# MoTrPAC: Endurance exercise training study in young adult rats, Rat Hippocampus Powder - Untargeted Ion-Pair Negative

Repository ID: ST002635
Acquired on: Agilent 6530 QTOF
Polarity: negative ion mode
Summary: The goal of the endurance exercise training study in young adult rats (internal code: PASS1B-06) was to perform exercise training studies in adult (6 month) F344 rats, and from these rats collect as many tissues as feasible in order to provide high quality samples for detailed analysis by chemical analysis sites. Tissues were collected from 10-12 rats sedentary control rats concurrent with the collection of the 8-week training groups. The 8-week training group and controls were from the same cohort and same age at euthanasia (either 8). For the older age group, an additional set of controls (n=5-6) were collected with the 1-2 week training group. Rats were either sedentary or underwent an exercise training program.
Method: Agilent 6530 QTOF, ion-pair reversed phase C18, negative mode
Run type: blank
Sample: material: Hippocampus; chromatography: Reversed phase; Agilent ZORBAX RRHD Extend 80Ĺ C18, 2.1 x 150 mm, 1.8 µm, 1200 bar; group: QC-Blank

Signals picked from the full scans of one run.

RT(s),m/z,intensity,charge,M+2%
108,475.054,6.8e2,-,-
108,888.849,6.8e2,-,-
109,416.979,1.7e3,-,-
109,802.976,9.9e2,-,-
109,736.920,9.5e2,-,-
109,663.992,8.1e2,-,-
109,546.985,6.4e2,-,-
110,116.973,6.8e2,-,-
111,816.919,1.3e3,-,-
111,700.924,1.1e3,-,-
111,708.881,9.1e2,-,-
111,478.972,8.9e2,-,-
111,934.902,7.9e2,-,-
111,686.978,7.5e2,-,-
111,61.989,7.0e2,-,-
111,960.965,7.0e2,-,-
111,932.900,6.7e2,-,-
111,902.974,6.7e2,-,-
111,646.993,6.4e2,-,-
112,622.975,1.5e3,-,-
112,596.955,9.1e2,-,-
112,780.956,9.0e2,-,-
112,1014.804,7.6e2,-,-
113,522.967,1.1e3,-,-
113,578.927,9.9e2,-,-
113,494.935,9.7e2,-,-
113,798.949,8.2e2,-,-
113,810.868,6.4e2,-,-
114,720.970,1.8e3,-,-
114,762.962,1.4e3,-,-
114,618.917,1.2e3,-,-
114,546.016,8.0e2,-,-
114,400.976,7.8e2,-,-
114,581.987,7.1e2,-,-
114,394.961,7.0e2,-,-
115,587.003,2.0e3,-,-
115,658.943,1.8e3,-,-
115,398.983,1.6e3,-,-
115,610.903,1.5e3,-,-
115,856.931,1.1e3,-,-
115,632.895,1.1e3,-,-
115,630.869,1.0e3,-,-
115,340.994,8.8e2,-,-
115,491.041,7.3e2,-,-
116,532.920,1.9e3,-,-
116,434.951,1.6e3,-,-
116,669.006,1.2e3,-,-
116,754.931,1.2e3,-,-
117,674.941,1.9e3,-,-
117,694.910,1.2e3,-,-
117,712.879,1.1e3,-,-
117,550.955,9.3e2,-,-
117,822.946,8.4e2,-,-
117,844.960,8.2e2,-,-
118,734.925,1.8e3,-,-
118,632.886,1.5e3,-,-
118,698.920,1.4e3,-,-
118,750.911,1.2e3,-,-
118,780.940,1.2e3,-,-
118,854.913,1.0e3,-,-
118,620.919,7.8e2,-,-
118,470.885,7.5e2,-,-
118,936.915,6.1e2,-,-
119,772.913,1.4e3,-,-
119,710.878,1.3e3,-,-
119,790.886,1.2e3,-,-
119,798.933,1.1e3,-,-
119,778.920,1.0e3,-,-
119,709.016,1.0e3,-,-
119,617.918,8.8e2,-,-
119,622.927,8.7e2,-,-
119,460.906,8.4e2,-,-
119,568.930,7.5e2,-,-
119,334.977,6.4e2,-,-
119,797.963,6.2e2,-,-
120,634.885,1.8e3,-,-
120,690.909,1.7e3,1,-
120,650.928,1.6e3,-,-
120,722.966,1.6e3,-,-
120,896.932,1.3e3,-,-
120,704.977,1.2e3,-,-
120,740.943,1.2e3,-,-
120,654.918,1.1e3,-,-
120,736.909,1.1e3,-,-
120,728.843,1.1e3,-,-
120,236.971,9.7e2,-,-
120,556.882,9.6e2,-,-
120,574.827,9.6e2,-,-
120,709.024,9.1e2,-,-
120,530.911,8.0e2,-,-
120,720.891,7.6e2,-,-
120,922.941,6.6e2,-,-
121,614.921,1.9e3,-,-
121,627.018,1.9e3,-,-
121,778.988,1.7e3,-,-
121,696.921,1.7e3,1,-
121,744.989,1.6e3,-,-
121,554.878,1.5e3,-,-
121,600.953,1.3e3,-,-
121,608.910,1.1e3,-,-
121,764.958,9.5e2,-,-
121,694.901,8.8e2,-,-
121,898.931,8.6e2,-,-
121,758.942,7.6e2,-,-
121,478.981,7.0e2,-,-
121,890.923,7.0e2,-,-
121,599.953,6.8e2,-,-
121,940.918,6.3e2,-,-
122,774.919,1.5e3,-,-
122,392.965,1.4e3,-,-
122,594.935,1.4e3,-,-
122,878.949,1.2e3,-,-
122,596.948,1.1e3,-,-
122,820.955,1.1e3,-,-
122,700.916,1.0e3,-,-
122,800.885,1.0e3,-,-
122,604.973,9.5e2,-,-
122,760.951,9.4e2,-,-
122,580.931,9.0e2,-,-
122,804.967,8.1e2,-,-
122,641.963,7.7e2,-,-
122,672.933,7.0e2,-,-
123,680.960,1.8e3,-,-
123,708.882,1.4e3,-,-
123,840.941,1.4e3,-,-
123,714.886,1.4e3,-,-
123,814.931,1.2e3,-,-
123,718.889,1.1e3,-,-
123,794.881,1.0e3,-,-
123,858.915,8.8e2,-,-
123,469.030,8.8e2,-,-
123,630.882,7.9e2,-,-
123,900.923,7.4e2,-,-
123,584.998,7.3e2,-,-
123,717.952,6.2e2,-,-
123,613.911,6.2e2,-,-
124,576.939,1.6e3,-,-
124,738.950,1.5e3,-,-
124,634.951,1.1e3,-,-
124,792.888,1.1e3,-,-
124,646.984,1.0e3,-,-
124,514.954,9.8e2,-,-
124,538.931,8.8e2,-,-
124,554.968,8.6e2,-,-
124,702.922,8.4e2,-,-
124,832.919,8.2e2,-,-
124,810.853,7.9e2,-,-
124,822.930,7.3e2,-,-
124,920.955,7.1e2,-,-
125,510.935,1.9e3,-,-
125,722.974,1.7e3,-,-
125,678.953,1.2e3,-,-
125,636.878,1.1e3,-,-
125,898.917,1.1e3,-,-
125,676.939,1.0e3,-,-
125,796.884,9.3e2,-,-
125,726.983,8.8e2,-,-
125,920.946,8.4e2,-,-
125,954.882,6.5e2,-,-
125,872.948,6.4e2,-,-
126,614.983,1.8e3,-,-
126,644.990,1.5e3,-,-
126,756.944,1.5e3,-,-
126,557.973,1.4e3,-,-
126,596.956,1.2e3,-,-
126,816.927,1.2e3,-,-
126,536.909,9.8e2,-,-
126,896.862,9.3e2,-,-
126,751.008,6.9e2,-,-
126,739.974,6.6e2,-,-
127,776.919,1.0e3,-,-
127,790.943,7.1e2,-,-
127,704.962,7.0e2,-,-
128,476.965,1.8e3,-,-
128,429.088,1.1e3,-,-
128,528.905,8.7e2,-,-
129,782.931,8.4e2,-,-
129,750.922,8.1e2,-,-
130,546.128,1.1e3,-,-
130,896.943,1.1e3,-,-
130,876.048,8.8e2,-,-
130,451.072,8.2e2,-,-
131,234.976,1.8e3,-,-
131,387.030,1.2e3,-,-
131,146.966,1.1e3,-,-
131,730.014,9.9e2,-,-
131,715.962,9.9e2,-,-
131,758.046,9.3e2,-,-
131,559.077,8.9e2,-,-
131,553.169,8.6e2,-,-
131,613.986,8.5e2,-,-
131,481.987,7.8e2,-,-
131,512.934,7.4e2,-,-
131,704.003,7.2e2,-,-
131,746.102,7.1e2,-,-
132,658.074,1.3e3,-,-
132,582.092,1.3e3,-,-
132,710.048,1.3e3,-,-
132,560.074,1.2e3,-,-
132,692.010,9.4e2,-,-
132,469.040,8.9e2,-,-
132,506.183,8.8e2,-,-
132,629.154,8.7e2,-,-
132,887.955,7.9e2,-,-
132,885.990,7.7e2,-,-
132,1062.020,7.2e2,-,-
133,611.182,1.1e3,-,-
133,676.050,1.1e3,-,-
133,570.046,1.0e3,-,-
133,394.962,8.9e2,-,-
133,541.109,8.4e2,-,-
133,628.878,7.6e2,-,-
133,671.035,7.0e2,-,-
133,791.039,6.3e2,-,-
134,382.117,1.5e3,-,-
134,718.063,1.4e3,-,-
134,494.071,1.4e3,-,-
134,500.091,1.3e3,-,-
134,576.936,1.3e3,-,-
134,492.959,1.2e3,-,-
134,644.997,1.1e3,-,-
134,767.997,1.0e3,-,-
134,633.957,9.6e2,-,-
134,850.001,9.4e2,-,-
134,540.000,8.9e2,-,-
134,872.944,7.9e2,-,-
135,785.006,1.1e3,-,-
135,716.888,1.0e3,-,-
135,694.896,1.0e3,-,-
135,730.932,1.0e3,-,-
135,622.004,9.8e2,-,-
135,596.951,9.6e2,-,-
135,794.893,8.1e2,-,-
135,1040.038,7.2e2,-,-
135,316.979,7.0e2,-,-
135,555.970,6.9e2,-,-
135,860.931,6.2e2,-,-
136,482.983,1.7e3,-,-
136,814.934,1.5e3,-,-
136,738.950,1.5e3,-,-
136,632.884,1.3e3,-,-
136,652.923,1.3e3,-,-
136,564.985,1.2e3,-,-
136,639.972,1.1e3,-,-
136,464.016,1.1e3,-,-
136,812.850,1.0e3,-,-
136,539.100,9.7e2,-,-
136,804.973,9.6e2,-,-
136,860.992,8.5e2,-,-
136,1039.936,8.3e2,-,-
136,552.948,7.9e2,-,-
137,734.928,2.0e3,-,-
137,554.874,1.3e3,-,-
137,896.933,1.1e3,-,-
137,712.876,9.9e2,-,-
137,700.957,9.7e2,-,-
137,600.958,9.7e2,-,-
137,610.905,8.7e2,-,-
137,785.976,8.5e2,-,-
137,654.830,8.3e2,-,-
138,778.989,1.4e3,-,-
138,798.069,1.4e3,-,-
138,780.095,1.2e3,-,-
138,641.964,1.1e3,-,-
138,554.970,9.7e2,-,-
138,890.916,8.7e2,-,-
138,741.944,8.1e2,-,-
138,1036.951,6.8e2,-,-
139,736.030,1.2e3,-,-
139,688.000,1.2e3,-,-
139,492.948,1.1e3,-,-
139,550.950,1.1e3,-,-
139,790.950,9.5e2,-,-
139,800.062,9.0e2,-,-
139,773.999,8.1e2,-,-
139,115.921,7.7e2,-,-
140,470.057,1.8e3,-,-
140,588.028,1.7e3,-,-
140,596.041,1.3e3,-,-
140,731.929,1.0e3,-,-
140,654.033,8.9e2,-,-
140,116.972,7.8e2,-,-
140,694.917,7.4e2,-,-
140,592.038,6.9e2,-,-
141,371.190,1.9e3,-,-
141,471.166,1.8e3,-,-
141,704.115,1.7e3,-,-
141,636.060,1.6e3,-,-
141,594.045,1.5e3,-,-
141,653.166,1.4e3,-,-
141,529.179,1.3e3,-,-
141,464.120,1.3e3,-,-
141,672.027,1.2e3,-,-
141,740.080,1.2e3,-,-
141,475.970,1.1e3,-,-
141,615.088,1.1e3,-,-
141,712.048,1.1e3,-,-
141,549.954,1.1e3,-,-
141,628.041,1.1e3,-,-
141,955.970,9.8e2,-,-
141,717.173,9.5e2,-,-
141,538.000,9.1e2,-,-
141,791.050,9.1e2,-,-
141,747.127,8.7e2,-,-
141,707.953,7.9e2,-,-
141,856.072,7.9e2,-,-
141,711.043,7.5e2,-,-
141,541.211,6.8e2,-,-
142,553.167,1.9e3,-,-
142,143.991,1.9e3,-,-
142,793.162,1.8e3,-,-
142,792.051,1.8e3,1,-
142,494.072,1.8e3,-,-
142,711.157,1.6e3,-,-
142,629.154,1.6e3,-,-
142,709.047,1.6e3,-,-
142,99.926,1.6e3,-,-
142,611.182,1.5e3,-,-
142,694.009,1.4e3,-,-
142,627.035,1.4e3,-,-
142,554.058,1.4e3,-,-
142,512.041,1.4e3,-,-
142,612.291,1.3e3,-,-
142,455.996,1.3e3,-,-
142,692.076,1.2e3,-,-
142,631.961,1.2e3,-,-
142,199.851,1.1e3,-,-
142,664.097,1.1e3,-,-
142,633.061,1.1e3,-,-
142,511.107,1.1e3,-,-
142,810.024,1.1e3,-,-
142,551.057,9.9e2,-,-
142,699.202,9.8e2,-,-
142,711.977,9.0e2,-,-
142,678.046,8.6e2,-,-
142,506.025,8.6e2,-,-
142,892.030,7.8e2,-,-
142,712.959,7.8e2,-,-
144,670.030,2.0e3,-,-
144,218.111,1.7e3,-,-
144,576.077,1.7e3,-,-
144,652.049,1.6e3,-,-
144,635.171,1.5e3,-,-
144,734.052,1.5e3,-,-
144,693.185,1.4e3,-,-
144,640.080,1.4e3,-,-
144,478.072,1.3e3,-,-
144,714.061,1.2e3,-,-
144,117.930,1.2e3,-,-
144,728.020,1.1e3,-,-
144,582.092,1.0e3,-,-
144,689.998,1.0e3,-,-
144,533.089,9.6e2,-,-
144,578.936,9.2e2,-,-
144,631.056,8.6e2,-,-
144,665.118,7.8e2,-,-
144,934.001,7.2e2,-,-
145,394.073,1.6e3,-,-
145,644.985,1.2e3,-,-
145,653.935,1.1e3,-,-
145,674.039,1.1e3,-,-
145,758.053,1.0e3,-,-
145,635.061,8.5e2,-,-
145,434.016,7.8e2,-,-
145,1035.932,6.9e2,-,-
145,590.022,6.2e2,-,-
146,658.080,1.5e3,-,-
146,752.034,1.2e3,-,-
146,774.079,1.2e3,-,-
146,797.972,7.9e2,-,-
146,684.967,6.8e2,-,-
147,756.950,1.3e3,-,-
147,532.978,1.3e3,-,-
147,473.970,9.7e2,-,-
147,908.897,7.8e2,-,-
148,632.888,1.4e3,-,-
148,736.927,1.2e3,-,-
148,636.874,1.0e3,-,-
148,59.015,1.0e3,-,-
148,1079.945,9.2e2,-,-
148,742.940,8.5e2,-,-
148,860.996,6.5e2,-,-
148,697.925,6.2e2,-,-
149,398.983,1.8e3,-,-
149,639.976,1.2e3,-,-
149,710.874,1.1e3,-,-
149,628.869,9.6e2,-,-
149,705.964,9.2e2,-,-
149,778.916,9.1e2,-,-
150,692.906,1.4e3,-,-
150,622.002,1.1e3,-,-
150,709.020,1.1e3,-,-
150,896.929,1.0e3,-,-
150,854.913,9.3e2,-,-
150,687.908,9.1e2,-,-
150,704.978,6.9e2,-,-
151,802.977,1.5e3,-,-
151,722.970,1.3e3,-,-
151,820.971,1.1e3,-,-
151,636.968,1.1e3,-,-
